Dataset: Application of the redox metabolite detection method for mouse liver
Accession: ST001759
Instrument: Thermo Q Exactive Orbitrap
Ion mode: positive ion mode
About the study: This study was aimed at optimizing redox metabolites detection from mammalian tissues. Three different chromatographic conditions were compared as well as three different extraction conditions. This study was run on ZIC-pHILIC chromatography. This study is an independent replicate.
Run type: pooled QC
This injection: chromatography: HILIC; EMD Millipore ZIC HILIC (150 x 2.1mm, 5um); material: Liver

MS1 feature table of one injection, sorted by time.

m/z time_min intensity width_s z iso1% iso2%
215.070 9.00 6.1e4 12 - - -
231.093 9.00 6.0e4 13 - - -
284.106 9.00 6.0e4 12 - - -
97.028 9.00 5.5e4 7 - - -
101.107 9.00 5.3e4 53 - - -
122.060 9.00 3.4e4 209 - - -
612.181 9.00 3.3e4 13 - - -
222.113 9.00 3.2e4 95 - - -
139.075 9.00 3.2e4 21 - - -
720.052 9.02 5.1e4 15 - - -
127.075 9.02 4.6e4 30 - - -
174.040 9.02 4.4e4 34 - - -
532.088 9.02 3.9e4 9 - - -
211.169 9.02 3.6e4 68 - - -
96.044 9.02 3.3e4 37 - - -
298.039 9.05 6.3e4 16 - - -
524.050 9.05 5.9e4 16 - - -
391.018 9.05 5.4e4 18 - - -
127.032 9.05 5.1e4 13 - - -
220.182 9.05 3.9e4 179 - - -
361.057 9.05 3.4e4 9 - - -
410.146 9.05 3.1e4 12 - - -
97.029 9.07 6.5e4 9 - - -
473.085 9.07 3.9e4 9 - - -
103.956 9.07 3.6e4 63 - - -
141.018 9.10 7.0e4 12 - - -
281.061 9.10 6.6e4 21 - - -
845.066 9.10 5.9e4 15 - - -
516.033 9.10 5.6e4 13 - - -
332.005 9.10 5.6e4 54 - - -
206.067 9.10 4.6e4 54 - - -
106.086 9.10 3.9e4 71 - - -
730.111 9.10 3.9e4 16 - - -
364.342 9.10 3.8e4 27 - - -
642.062 9.10 3.7e4 16 - - -
166.108 9.10 3.7e4 33 - - -
449.037 9.10 3.6e4 13 - - -
142.086 9.10 3.4e4 56 - - -
109.101 9.10 3.3e4 47 - - -
797.054 9.10 3.2e4 12 - - -
